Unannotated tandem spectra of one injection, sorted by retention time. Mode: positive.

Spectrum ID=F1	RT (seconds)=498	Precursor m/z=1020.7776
          mz           RA
=========================
   1020.7813          100
    385.2240           10
    344.6574            9
   1018.5297            9
    173.1529            9
    405.3061            9
   1017.5171            9
    107.0462            8
    174.1582            8
    446.1943            8
    498.2838            8
    507.3606            8
    520.2039            7
    133.1005            7
    233.1783            7
    258.0600            7
    270.2281            7
    309.2878            7
$$$$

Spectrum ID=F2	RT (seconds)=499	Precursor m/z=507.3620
          mz           RA
=========================
    507.3598          100
    133.0867            8
    505.4187            7
    497.3343            7
    117.1001            6
    139.1075            6
    158.0664            6
    230.1401            6
     95.0851            6
    207.1070            6
    424.9018            6
    175.1415            6
    235.1314            6
    342.7149            6
    173.1450            5
    340.2716            5
    451.3240            5
    231.1892            5
$$$$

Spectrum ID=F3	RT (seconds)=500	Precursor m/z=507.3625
          mz           RA
=========================
    507.3609          100
    337.1141           10
    283.1791            9
    231.1943            8
    341.2076            8
    449.7964            8
    219.1188            8
    333.2703            8
    388.2580            8
    135.0781            8
    145.0675            8
    226.1163            8
    351.3295            8
    505.2534            8
    178.1327            7
    225.1100            7
    230.1432            7
    254.2385            7
$$$$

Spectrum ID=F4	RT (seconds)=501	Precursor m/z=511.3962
          mz           RA
=========================
    511.3990          100
    115.1093           12
    508.3658           11
    173.1467           10
    227.1287           10
    125.0979            9
    407.3018            8
    449.7838            8
    262.2738            8
     96.0900            8
    171.1010            8
    105.0704            7
    133.0845            7
    193.1365            7
    323.2602            7
    172.1080            7
    201.1083            7
    327.2366            7
$$$$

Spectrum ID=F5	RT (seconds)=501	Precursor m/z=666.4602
          mz           RA
=========================
    666.4647          100
    663.4769           31
    227.1261           19
    105.0709           15
    664.4802           14
    309.2729           14
    381.1997           14
    663.5507           14
    409.2582           13
    464.1956           13
    651.4613           13
    203.1009           12
    267.1573           12
    183.2101           12
    276.1189           12
    111.0467           11
    294.1798           11
    371.2321           11
$$$$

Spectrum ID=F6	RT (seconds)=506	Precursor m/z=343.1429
          mz           RA
=========================
    163.0742          100
    105.0315           44
    164.0735           18
    301.1429           10
    309.2039            8
    191.1743            7
    140.9780            6
    341.2958            6
    255.2604            6
    328.0932            6
    115.0759            5
    257.2655            5
    327.0820            4
$$$$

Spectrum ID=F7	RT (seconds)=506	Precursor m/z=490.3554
          mz           RA
=========================
    233.1139          100
    490.3554           78
    487.2595           16
    145.1059           13
    209.1148           10
    351.1620           10
    207.0957            9
    337.0997            9
    458.3587            9
    273.1678            9
    115.0568            8
    193.1200            8
    234.1133            8
    257.0806            8
    267.1454            8
    449.3752            8
$$$$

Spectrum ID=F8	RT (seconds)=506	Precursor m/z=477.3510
          mz           RA
=========================
    477.3524          100
    439.3379            8
    435.3731            8
    459.2914            8
    475.3261            8
    331.2519            8
    337.0992            8
     96.0882            7
    261.1064            7
    314.2658            7
    336.1987            7
    133.0845            6
    445.4054            6
    177.0836            6
    233.1481            6
    475.3951            5
$$$$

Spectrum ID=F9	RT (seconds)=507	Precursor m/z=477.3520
          mz           RA
=========================
    477.3552          100
    443.3951            7
    239.1537            7
    149.0164            6
    105.0317            6
    178.0983            6
    319.1310            6
    155.1073            5
    295.2277            5
    337.1581            5
    417.1959            5
    425.3860            5
    183.1322            5
    215.0181            5
    475.3435            5
    460.3421            5
    337.0974            4
$$$$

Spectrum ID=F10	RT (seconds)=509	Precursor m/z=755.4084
          mz           RA
=========================
    365.1346          100
    752.0692           19
    366.1348           17
    753.6003           15
    752.6589           14
    231.1960           13
    233.1678           13
    367.1421           13
    361.2102           12
    109.0716           11
    173.1634           10
    330.2286            9
    214.1649            9
    290.2274            9
    301.2292            9
    409.2624            9
    155.0714            9
    243.1766            9
$$$$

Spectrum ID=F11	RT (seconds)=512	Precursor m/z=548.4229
          mz           RA
=========================
    548.4255          100
    539.9127           74
    540.4156           50
    542.3857           28
    542.8881           14
    269.7147           13
    117.0908           12
    173.1519           12
    298.7343           12
    541.4110           11
    543.3889           11
    540.9136           10
    231.1947            9
    295.2291            9
    545.3832            9
    271.2161            8
    337.1050            8
    417.2933            8
$$$$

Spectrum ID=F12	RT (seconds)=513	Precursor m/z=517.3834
          mz           RA
=========================
    517.3823          100
    177.0917           28
    515.3683           15
    481.3788            6
    261.1470            6
    377.1811            6
    233.1133            5
    306.1628            5
    152.9986            5
    146.1062            5
    260.9297            5
    309.2808            5
    482.3808            4
    151.0131            4
    189.0662            4
    237.1448            4
    145.1202            4
    199.1283            4
$$$$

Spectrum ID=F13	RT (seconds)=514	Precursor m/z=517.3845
          mz           RA
=========================
    517.3869          100
    515.3665           55
    177.0891           25
    261.1468           11
    233.1129           10
    107.0359           10
    481.3908           10
    105.0330            9
    177.1231            9
    179.1770            9
    230.1522            8
    283.2751            8
    267.1484            8
    147.1148            7
    151.0742            7
    333.1686            7
    313.2674            7
    325.2399            7
$$$$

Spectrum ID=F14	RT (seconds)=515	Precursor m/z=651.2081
          mz           RA
=========================
    337.1021          100
    338.1066           29
    649.4775           22
    648.4901           14
    289.1783           12
    399.2333           12
    183.1347            9
    648.4469            9
    184.1046            9
    634.6227            9
    637.4806            9
    339.1088            8
    233.2239            8
    291.2036            8
    601.4586            8
    257.1091            7
    649.3628            7
    132.0886            7
$$$$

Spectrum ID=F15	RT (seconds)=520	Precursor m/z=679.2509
          mz           RA
=========================
    365.1333          100
    337.1020           67
    366.1380           48
    283.2601           39
    177.0921           23
    677.4686           21
    677.6105           20
    338.1049           19
    676.5997           14
    339.3203           12
    340.3246           11
    676.4649           11
    284.2653            8
    365.0405            8
    400.2375            8
    378.2052            8
    407.8037            8
    253.1366            7
$$$$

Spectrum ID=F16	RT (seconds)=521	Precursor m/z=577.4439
          mz           RA
=========================
    577.4451          100
    568.9312           22
    227.2011           13
    569.9360           13
    575.4268           13
    231.1913           12
    233.1767           12
    569.4360           12
    365.1353           10
    291.2138            9
    228.2039            8
    241.1974            8
    337.1058            8
    101.1000            7
    111.0384            7
    326.2736            7
    243.2116            7
    448.3683            7
$$$$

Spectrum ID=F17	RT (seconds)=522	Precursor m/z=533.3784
          mz           RA
=========================
    533.3790          100
    145.1250            5
    193.1090            5
    265.2445            5
    331.2194            5
    175.0759            4
    195.1339            4
    227.1910            4
    194.1270            4
    277.9135            4
    341.2886            4
    131.0511            4
    419.3103            4
    531.3345            4
    531.3731            4
    333.2521            3
    365.1310            3
    495.4024            3
$$$$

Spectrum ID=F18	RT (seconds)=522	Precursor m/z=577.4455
          mz           RA
=========================
    577.4443          100
    568.9338           57
    569.4332           42
    571.4091           36
    173.1501           32
    115.1088           27
    569.9322           18
    231.1935           16
    298.7303           16
    117.0902           15
    365.1349           15
    337.0985           14
    327.7665           13
    574.4908           12
    227.1987           12
    575.4574           12
    575.4078           11
    371.2351           10
$$$$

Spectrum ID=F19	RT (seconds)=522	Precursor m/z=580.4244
          mz           RA
=========================
    580.4221          100
    577.9466           80
    578.4550           48
    577.4426           43
    568.9324           34
    569.9363           24
    569.4212           20
    173.1507           18
    571.9160           18
    571.4148           15
    185.1285           15
    115.1109           14
    578.4004           14
    267.1660           10
    454.5571           10
    147.1077            9
    233.1749            9
    283.2887            9
$$$$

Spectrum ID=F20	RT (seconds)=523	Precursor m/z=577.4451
          mz           RA
=========================
    577.4479          100
    568.9318           43
    569.4351           40
    269.7146           16
    569.9339           14
    173.1522           13
    571.4113           12
    117.0900           10
    365.1317            8
    270.2228            7
    575.4123            7
    327.7646            6
    243.1765            6
    571.9097            6
    233.1854            6
    575.4694            6
    298.7402            5
    174.1600            5
$$$$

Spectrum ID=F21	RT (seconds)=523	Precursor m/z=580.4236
          mz           RA
=========================
    580.4258          100
    577.9478           68
    578.4490           46
    577.4417           37
    568.9324           26
    569.4319           25
    173.1510           25
    571.4121           20
    269.7152           18
    571.9156           15
    115.1111           14
    569.9352           14
    214.1480           13
    560.4991           11
    174.1565           10
    577.5159           10
    429.2769            9
    447.2997            9
$$$$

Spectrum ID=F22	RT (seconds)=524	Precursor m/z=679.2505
          mz           RA
=========================
    365.1370          100
    337.1035           46
    283.2610           26
    338.1035           17
    367.1410           16
    366.1350           15
    676.6031           11
    677.4645            9
    677.6160            8
    339.3254            7
    227.1242            7
    284.2689            6
    360.2171            6
    675.5040            6
    663.4525            6
    151.0743            6
    413.3740            5
    133.0845            5
$$$$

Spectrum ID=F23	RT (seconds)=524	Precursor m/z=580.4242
          mz           RA
=========================
    577.9489          100
    580.4296           76
    577.4468           48
    578.4546           42
    571.9152           34
    569.4294           27
    568.9348           22
    117.0903           17
    115.1100           16
    569.9343           14
    173.1491           13
    233.1680           13
    214.1535           12
    571.4125           12
    272.1886           10
    269.7151           10
    231.1953            9
    365.1240            9
$$$$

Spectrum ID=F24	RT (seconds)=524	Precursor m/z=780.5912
          mz           RA
=========================
    780.5894          100
    173.1524           41
    284.2645           22
    777.5767           21
    175.1317           16
    232.1910           16
    778.6625           16
    778.5963           15
    776.6022           14
    778.0819           14
    115.1106           14
    117.0907           14
    283.2640           14
    775.5480           12
    174.1537           12
    778.9125           11
    365.1307           11
    306.1038            9
$$$$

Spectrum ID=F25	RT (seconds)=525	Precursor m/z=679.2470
          mz           RA
=========================
    365.1349          100
    337.1030           53
    366.1387           21
    283.2612           17
    676.6066           10
    284.2673            9
    677.4663            7
    338.1076            7
    676.5010            6
    677.6050            5
    133.0822            3
    395.3693            3
    367.1390            3
    285.2747            3
    339.0986            3
    661.4810            3
    675.5143            3
    298.7361            2
$$$$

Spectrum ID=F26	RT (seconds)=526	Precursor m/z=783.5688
          mz           RA
=========================
    781.0960          100
    780.5927           57
    783.5709           39
    781.5862           35
    365.1340           22
    231.1898           14
    312.2950           13
    173.1552           11
    233.1756           10
    643.4429            8
    781.4263            8
    257.1857            7
    779.4907            7
    210.8404            7
    356.7764            7
    117.0892            7
    169.0880            7
    471.3594            7
$$$$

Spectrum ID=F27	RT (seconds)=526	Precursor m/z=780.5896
          mz           RA
=========================
    780.5938          100
    173.1507           12
    778.6768           11
    115.1141           11
    175.1304           10
    777.5084           10
    772.5638            9
    777.5788            9
    275.1893            8
    778.6099            8
    778.5460            8
    465.3747            7
    283.2621            7
    772.0933            7
    109.0986            6
    145.1203            6
    446.3207            6
    259.1793            6
$$$$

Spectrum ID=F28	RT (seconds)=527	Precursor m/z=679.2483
          mz           RA
=========================
    365.1345          100
    337.1023           38
    366.1362           28
    283.2622           23
    338.1063           14
    676.6051           14
    677.6162            8
    284.2647            7
    677.4612            6
    647.5383            5
    293.0183            4
    675.4933            4
    379.3158            4
    121.1055            4
    241.1975            4
    367.1444            4
    476.3628            4
    117.0917            4
$$$$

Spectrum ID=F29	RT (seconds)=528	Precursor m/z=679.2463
          mz           RA
=========================
    365.1335          100
    337.1028           50
    366.1375           30
    283.2599           20
    677.6114           15
    338.1071            8
    676.6125            7
    677.4600            5
    367.1402            4
    323.2213            4
    676.5013            4
    284.2667            4
    361.2305            3
    173.1531            3
    233.1747            3
    663.4370            3
    247.1624            3
    659.5755            2
$$$$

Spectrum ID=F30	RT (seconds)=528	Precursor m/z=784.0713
          mz           RA
=========================
    781.5937          100
    781.0961           86
    780.5911           61
    784.0720           47
    365.1331           42
    782.0983           31
    337.1007           24
    173.1545           16
    782.4864           15
    471.2996           15
    781.5186           15
    751.5582           13
    151.1086           13
    665.4886           12
    501.2657           12
    609.4629           12
    117.0884           11
    231.1974           11
$$$$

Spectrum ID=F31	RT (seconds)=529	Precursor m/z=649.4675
          mz           RA
=========================
    337.1046          100
    649.4603           69
    338.1049           23
    647.5092           17
    365.1357           12
    333.2018           10
    646.4899           10
    105.0705            9
    251.2456            9
    284.2668            9
    309.2656            9
    291.2107            9
    599.4846            9
    215.1532            8
    480.6685            8
    144.1090            8
    147.1150            8
    217.1576            8
$$$$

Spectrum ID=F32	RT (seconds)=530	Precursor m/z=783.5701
          mz           RA
=========================
    783.5724          100
    781.0966           90
    780.5939           87
    781.5938           49
    365.1371           24
    174.1547           17
    173.1540           17
    115.1093           15
    231.1940           11
    480.3766           11
    233.1799           11
    366.1370           10
    780.6837           10
    117.0908           10
    471.3172           10
    277.1817            8
    781.4083            8
    779.7527            8
$$$$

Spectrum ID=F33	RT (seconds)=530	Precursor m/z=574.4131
          mz           RA
=========================
    574.4153          100
    227.1951           48
    317.1688           37
    262.1139           32
    337.1027           31
    245.1318           23
    365.1331           21
    377.3073           21
    243.0352           19
    253.0609           18
    518.4376           18
    201.0352           17
    297.2126           17
    105.0664           16
    133.0732           16
    381.3322           16
    538.4457           16
    169.0856           15
$$$$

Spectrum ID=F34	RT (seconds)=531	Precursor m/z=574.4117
          mz           RA
=========================
    317.1704          100
    574.4131           80
    227.1992           41
    365.1296           21
    133.0975           16
    337.1010           15
    124.0817           14
    206.1957           13
    274.1779           13
    115.1081           12
    177.1790           12
    252.1952           12
    261.1048           12
    280.2021           12
    296.3017           12
    151.1087           11
    262.1261           11
    289.1314           11
$$$$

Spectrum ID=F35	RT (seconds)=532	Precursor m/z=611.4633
          mz           RA
=========================
    423.3599          100
    424.3608           34
    277.2151           22
    608.9461           18
    115.1117           13
    295.2232           12
    301.2122           12
    309.2747           12
    173.1522           11
    214.1535           10
     95.0864            9
    215.1712            9
    185.1320            9
    401.2191            9
    243.2088            8
    286.2178            8
    277.1784            7
    575.4302            7
$$$$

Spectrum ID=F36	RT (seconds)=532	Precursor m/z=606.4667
          mz           RA
=========================
    606.4671          100
    597.9518           33
    365.1353           26
    598.4557           23
    117.0886           22
    366.1451           18
    423.3632           15
    598.9495           11
    149.0651           10
    604.4170           10
    164.1405           10
    337.1124            9
    357.2990            9
    298.7343            9
    593.4383            9
    101.0921            9
    184.0985            9
    125.0958            8
$$$$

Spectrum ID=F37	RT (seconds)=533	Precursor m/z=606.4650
          mz           RA
=========================
    606.4662          100
    423.3535           27
    365.1345           20
    597.9545           20
    600.4282           19
    598.9529           18
    173.1501           17
    117.0928           15
    267.1539           15
    598.4545           12
    241.1945           12
    269.7221           11
    603.4271           11
    604.4455           10
    231.1966           10
    599.2526            8
    291.2107            8
    337.0877            8
$$$$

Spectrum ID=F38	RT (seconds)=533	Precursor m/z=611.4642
          mz           RA
=========================
    423.3615          100
    115.1108           38
    173.1545           25
    295.2254           21
    424.3622           16
    608.9527           15
    121.1012           15
    600.4241           15
    231.1983           14
    243.1735           14
    214.1525           14
    277.2153           13
    233.1756           13
    272.1954           12
    577.4424           12
    135.1152           12
    133.0984           11
    293.1670           11
$$$$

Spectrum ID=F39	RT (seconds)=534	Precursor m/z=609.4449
          mz           RA
=========================
    609.4465          100
    606.4688           65
    606.9670           59
    607.4679           50
    598.4577           33
    173.1508           23
    115.1090           21
    597.9536           21
    600.4248           18
    598.9495           15
    117.0917           15
    600.9296           14
    231.1998           12
    269.7141           12
    599.4534           11
    423.3702           10
    385.7982           10
    577.4255           10
$$$$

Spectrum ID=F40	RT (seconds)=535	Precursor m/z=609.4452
          mz           RA
=========================
    609.4463          100
    606.4650           67
    606.9705           45
    607.4692           37
    173.1514           33
    597.9520           28
    598.4500           15
    600.4300           15
    298.7414           15
    117.0869           13
    267.1612           13
    599.4572           12
    231.1934           11
    601.4429           11
    214.1520           10
    423.3630            9
    175.1331            8
    593.4312            8
$$$$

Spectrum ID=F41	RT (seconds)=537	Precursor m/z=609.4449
          mz           RA
=========================
    609.4429          100
    606.9673           67
    606.4663           59
    231.1933           36
    598.4529           30
    607.4703           28
    115.1080           24
    600.4287           22
    597.9448           21
    269.7196           13
    173.1519           12
    599.4675           11
    212.1735           11
    275.1628           11
    600.9350           11
    117.0886            9
    214.1521            9
    243.1752            9
$$$$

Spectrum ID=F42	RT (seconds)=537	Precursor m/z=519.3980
          mz           RA
=========================
    517.3852          100
    233.1125           26
    519.3948           17
    177.0892            7
    234.1167            7
    477.3108            6
    105.0317            6
    164.0818            5
    234.1753            5
     95.0813            5
    174.1590            4
    505.3968            4
    109.1028            4
    149.0990            4
    251.1255            4
    141.1032            4
    178.0919            4
    179.1027            4
$$$$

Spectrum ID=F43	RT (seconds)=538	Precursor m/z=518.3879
          mz           RA
=========================
    518.3876          100
    233.1113           99
    177.0907           55
    234.1157           36
    105.0317           30
    477.3094           27
    321.3685           25
    198.1448           21
    235.1285           21
    377.1966           21
    288.3236           20
    516.3522           19
    155.1456           18
    337.8520           18
    111.1222           17
    213.1476           17
    383.2482           17
    108.0855           16
$$$$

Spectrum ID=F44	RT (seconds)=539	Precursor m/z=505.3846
          mz           RA
=========================
    505.3854          100
    239.1392            8
     98.9842            7
    161.1383            6
    225.1223            6
    484.3440            6
    310.2817            5
    396.2079            5
    488.4319            5
    471.3855            5
    153.0922            5
    207.0985            5
    287.9659            5
    423.8168            5
    195.0977            5
    240.1425            5
    355.2347            5
    366.1238            5
$$$$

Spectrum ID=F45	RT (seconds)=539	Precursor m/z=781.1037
          mz           RA
=========================
    781.0957          100
    173.1522           28
    283.2675           19
    117.0896           17
    773.0840           15
    778.5387           13
    779.5755           12
    175.1330           11
    777.9030           11
    157.1206           10
    255.2258           10
    365.1364           10
    337.0972           10
    233.1751           10
    778.6146            9
    778.6788            8
    698.7767            8
    116.1126            8
$$$$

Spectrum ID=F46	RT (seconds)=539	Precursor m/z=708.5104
          mz           RA
=========================
    365.1342          100
    366.1376           38
    439.2045           23
    708.5116           17
    663.4527           15
    383.1402           14
    495.2684           11
    384.1373            8
    664.4649            8
    367.1392            8
    375.2210            7
    269.1606            7
    175.1259            7
    705.4964            7
    440.1923            6
    366.1985            6
    327.0737            6
    368.1362            6
$$$$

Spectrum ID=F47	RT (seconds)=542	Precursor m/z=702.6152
          mz           RA
=========================
    365.1360          100
    309.2767           56
    310.2797           21
    700.5237           12
    699.5175           11
    337.1020            9
    348.2250            7
    261.0872            7
    269.2487            6
    262.2547            6
    281.2912            6
    700.8565            6
    173.1520            6
    177.1233            6
    289.2461            6
    697.5110            6
    296.2296            5
    431.2742            5
$$$$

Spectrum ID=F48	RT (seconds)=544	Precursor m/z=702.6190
          mz           RA
=========================
    365.1324          100
    702.6250           55
    309.2758           43
    699.4856           30
    310.2824           25
    700.5296           22
    115.1080           22
    226.9485           17
    163.0693           15
    700.4925           14
    231.1943           13
    311.2930           13
    155.1235           11
    329.2613           11
    686.5931           11
    247.1217           11
    209.1581           10
     99.0753           10
$$$$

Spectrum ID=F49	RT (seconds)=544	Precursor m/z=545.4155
          mz           RA
=========================
    545.4169          100
    261.1458           11
    337.1091            7
    543.3967            7
    155.0664            4
    222.1458            4
    126.0939            4
    239.0900            4
    111.0761            3
    177.0994            3
    484.8092            3
    126.0560            3
    151.0740            3
    105.0663            3
    543.4583            3
    135.1174            3
    147.1149            3
    442.3265            3
$$$$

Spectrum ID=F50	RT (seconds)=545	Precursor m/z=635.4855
          mz           RA
=========================
    635.4874          100
    627.4741           36
    283.2612           20
    632.5815           20
    626.9634           18
    175.1274           15
    633.4833           12
    117.0903           12
    173.1534           12
    633.5619           12
    633.4208            9
    429.2861            9
    233.1780            8
    284.2644            8
    621.4725            8
    627.9634            8
    302.2445            7
    134.1048            7
$$$$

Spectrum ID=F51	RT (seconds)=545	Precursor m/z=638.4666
          mz           RA
=========================
    638.4678          100
    635.4868           64
    635.9858           60
    636.4911           52
    627.4689           28
    626.9732           18
    635.4291           12
    115.1114           11
    629.4507           10
    325.2042            9
    337.0981            9
    243.1846            8
    295.1821            8
    117.0916            8
    265.1764            8
    231.1990            8
    264.2707            8
    361.3197            8
$$$$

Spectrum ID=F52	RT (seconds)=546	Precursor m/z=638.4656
          mz           RA
=========================
    635.4861          100
    635.9893           72
    638.4660           72
    636.4868           24
    627.4744           16
    173.1518           15
    627.9750           14
    233.1746           12
    272.1993            8
    269.7220            8
    630.4515            8
    629.9464            7
    626.9760            7
    115.1075            7
    298.7419            7
    429.2862            6
    636.5632            6
    365.1337            6
$$$$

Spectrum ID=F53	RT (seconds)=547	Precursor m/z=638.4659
          mz           RA
=========================
    638.4673          100
    635.9871           93
    635.4883           88
    636.4880           56
    626.9785           18
    627.4768           16
    173.1531           16
    629.9484           12
    115.1111           11
    629.4471            8
    628.4799            8
    231.1952            8
    627.9713            8
    269.7191            8
    183.0968            7
    233.1799            6
    327.7549            6
    347.2697            6
$$$$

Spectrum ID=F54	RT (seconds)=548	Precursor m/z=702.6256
          mz           RA
=========================
    365.1344          100
    309.2772           86
    702.6232           57
    310.2808           24
    361.2379           19
    105.0309           18
    227.1255           17
    371.0951           13
    283.2599           12
    174.1434           11
    399.2366           11
    115.0803           10
    124.1193           10
    323.3025           10
    454.8286           10
     99.0497           10
    185.1340           10
    243.1808           10
$$$$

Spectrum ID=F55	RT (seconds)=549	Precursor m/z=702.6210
          mz           RA
=========================
    365.1351          100
    309.2761           61
    702.6232           52
    310.2848           15
    700.5310           12
    685.5966           12
    495.4039            9
    311.2890            9
    107.0880            8
    307.2639            8
    685.5180            8
    699.3136            8
    301.2191            7
    427.3568            7
    486.3738            7
    503.4103            7
    700.6168            7
    153.0627            7
$$$$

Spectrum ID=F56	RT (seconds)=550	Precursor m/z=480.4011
          mz           RA
=========================
    179.1053          100
    161.0945           28
    111.0435           28
    141.1122           21
    151.1109           15
    180.1073           11
    283.1711           10
    107.0833            9
    435.3765            9
    125.1335            8
    463.3908            8
    133.1006            7
     93.0681            7
    149.0941            7
    337.0967            7
    135.0735            6
    256.9021            6
    168.0890            6
$$$$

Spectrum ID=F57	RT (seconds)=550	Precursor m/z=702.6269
          mz           RA
=========================
    309.2774          100
    365.1340           73
    702.6271           48
    310.2831           17
    700.4917           13
    665.5098           10
    504.3781            9
    697.1799            9
    189.0963            9
    312.2916            9
    331.2193            9
    135.1151            9
    391.2569            9
    562.4521            9
    699.4730            9
    251.1981            8
    289.2493            8
    163.0723            8
$$$$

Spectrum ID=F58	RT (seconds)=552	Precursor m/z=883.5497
          mz           RA
=========================
    883.5547          100
    881.7069           15
    599.2808           14
    311.3000           13
    561.3378           12
    337.1032           11
    134.1071           11
    173.1503           10
    335.2914           10
    356.7801           10
    447.3416           10
    291.1934            9
    571.5842            9
    150.0131            9
    214.1501            9
    247.1684            9
    394.8042            9
    105.0288            8
$$$$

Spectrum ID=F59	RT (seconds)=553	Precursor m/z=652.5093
          mz           RA
=========================
    337.1016          100
    338.1051           20
    361.2329           10
    339.1020            9
    233.1815            8
    157.0981            8
    293.1747            8
    321.2337            8
    379.2446            8
    269.7185            7
    115.1100            6
    109.0974            6
    127.1072            6
    272.1927            6
    425.2586            6
    515.3497            6
    173.1529            6
    264.2642            6
$$$$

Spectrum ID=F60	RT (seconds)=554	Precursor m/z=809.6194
          mz           RA
=========================
    809.6216          100
    283.2638           26
    233.1739           14
    291.2170           14
    365.1282           14
    173.1509           13
    807.5281           13
    807.1025           13
    808.1021           12
    806.6404           11
    805.5470           10
    231.1887            9
    788.8702            9
    806.5864            9
    337.1050            9
    405.2458            9
    357.2044            8
    519.4330            8
$$$$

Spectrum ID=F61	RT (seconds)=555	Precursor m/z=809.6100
          mz           RA
=========================
    809.6127          100
    283.2591           27
    407.3049           20
    173.1530           19
    337.1099           17
    115.1095           15
    231.1961           13
    807.5803           11
    806.9542           11
    229.1942           10
    414.8236           10
    117.0876           10
    233.1826           10
    480.3195           10
    590.7121           10
    793.5428           10
    806.5936           10
    133.0799            9
$$$$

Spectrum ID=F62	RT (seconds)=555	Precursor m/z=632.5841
          mz           RA
=========================
    283.2610          100
    632.5825           40
    284.2646           37
    615.5618           15
    433.3499           14
    630.4751           13
    629.5077           13
    243.9377           12
    231.1911           11
    427.3441           10
    270.2021           10
    318.1653           10
    320.2042           10
    505.3788            9
    534.3884            9
    135.1151            9
    283.1080            9
    321.3151            9
$$$$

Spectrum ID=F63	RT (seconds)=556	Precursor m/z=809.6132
          mz           RA
=========================
    809.6144          100
    173.1522           25
    283.2645           22
    117.0903           16
    115.0738           16
    115.1131           16
    807.5464           16
    806.5895           14
    233.1773           12
    337.1107           12
    157.1214           11
    231.1933           11
    174.1555           10
    365.1349           10
    447.2956           10
    807.1213           10
    349.2571            9
    289.2393            9
$$$$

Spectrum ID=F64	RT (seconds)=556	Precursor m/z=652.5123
          mz           RA
=========================
    337.1024          100
    361.2372           33
    338.1079           22
    121.1011           16
    379.2448           16
    652.5121           15
    411.3607           14
    297.1682           11
    167.1033           10
    337.2093            9
    343.2240            9
    283.2651            9
    340.1082            8
    209.1213            8
    339.1056            8
    650.5553            7
    270.7090            7
    365.1298            7
$$$$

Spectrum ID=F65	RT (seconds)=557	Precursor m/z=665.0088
          mz           RA
=========================
    665.0099          100
    655.9872           15
    233.1753           14
    365.1396           12
    656.4955           12
    115.1106           11
    298.7348           11
    269.7152           11
    661.5010           11
    657.0034           10
    157.1156           10
    651.4970            9
    662.4779            9
    662.5753            8
    139.1146            8
    205.1148            8
    661.4553            8
    656.8170            7
$$$$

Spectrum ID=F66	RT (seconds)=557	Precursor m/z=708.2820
          mz           RA
=========================
    365.1343          100
    366.1377           28
    367.1399            7
    704.6381            4
    705.5063            3
    309.2777            2
    311.2985            2
$$$$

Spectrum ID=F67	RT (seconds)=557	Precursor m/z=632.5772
          mz           RA
=========================
    283.2601          100
    632.5858           35
    284.2652           34
    337.1001           14
    365.1278           14
    342.2332           10
    629.4659           10
    155.0714           10
    195.1204           10
    433.3548           10
    531.3823           10
    612.5191           10
    614.4811           10
    615.5505            9
    626.9613            9
    203.1463            9
    595.4496            9
    228.1270            8
$$$$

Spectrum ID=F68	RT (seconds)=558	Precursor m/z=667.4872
          mz           RA
=========================
    664.5054          100
    667.4878           97
    665.0117           72
    665.5099           47
    173.1525           13
    655.9929           12
    115.1096           11
    117.0895            7
    656.9892            7
    269.7161            6
    365.1302            6
    665.1357            6
    664.9340            6
    665.8375            5
    233.1754            5
    283.2569            5
    349.2534            5
    656.4971            5
$$$$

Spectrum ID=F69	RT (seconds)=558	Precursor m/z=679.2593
          mz           RA
=========================
    365.1344          100
    337.1024           51
    283.2587           23
    366.1371           21
    284.2652           12
    676.6065           11
    379.2439           10
    677.6134           10
    338.1096            8
    361.2360            7
    663.4444            5
    345.2360            5
    477.3878            5
    367.1380            4
    141.1174            4
    362.2398            4
    676.4892            4
    677.5299            4
$$$$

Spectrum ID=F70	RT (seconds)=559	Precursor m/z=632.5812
          mz           RA
=========================
    283.2613          100
    632.5843           43
    433.3501           23
    284.2626           23
    630.4310           14
    341.2631           13
    629.4272           10
    615.5480           10
    255.1951            8
    233.0783            8
    162.1419            8
    293.1476            8
    121.0201            8
    505.3387            7
    105.0654            7
    241.0708            7
    313.1601            6
    377.3164            6
$$$$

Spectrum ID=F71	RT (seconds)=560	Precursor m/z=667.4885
          mz           RA
=========================
    665.0105          100
    664.5076           90
    667.4896           76
    665.5076           39
    655.9957           14
    656.4930           12
    115.1108           11
    173.1517           11
    657.0016           11
    117.0891            8
    233.1696            8
    231.1929            7
    658.4638            6
    365.1341            5
    175.1341            5
    309.2250            4
    227.1988            4
    299.2361            4
$$$$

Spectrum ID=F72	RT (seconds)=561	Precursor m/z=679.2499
          mz           RA
=========================
    365.1348          100
    337.1026           62
    366.1353           27
    283.2632           17
    338.1042           14
    676.6074           10
    284.2626            5
    677.6149            5
    367.1393            4
    255.2292            4
    551.3273            3
    677.4825            3
    159.1202            3
    349.2546            3
    183.0999            3
    495.2531            3
    409.3229            2
    676.4723            2
$$$$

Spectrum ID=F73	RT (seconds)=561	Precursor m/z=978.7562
          mz           RA
=========================
    978.7498          100
    335.2168           52
    671.4796           35
    336.2168           28
    685.4657           26
    614.4872           25
    259.2015           24
    651.5002           22
    361.2743           20
    277.2160           19
    649.4955           19
    269.7251           18
    155.1022           16
    189.1181           16
    199.1451           16
    228.1239           16
     91.0509           16
    164.1072           16
$$$$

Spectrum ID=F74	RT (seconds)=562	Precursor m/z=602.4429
          mz           RA
=========================
    411.3608          100
    602.4464           60
    412.3632           46
    317.1714           20
    413.3737           18
    365.1352           15
    318.1697           14
    345.2076           10
    243.2085            9
    366.1334            9
    269.2388            8
    237.1112            7
    600.4330            7
    107.0843            6
    172.1158            6
    365.1923            6
    262.1869            6
    156.0881            6
$$$$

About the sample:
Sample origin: Homo sapiens
MS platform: maXis
Material: skin swab
Study: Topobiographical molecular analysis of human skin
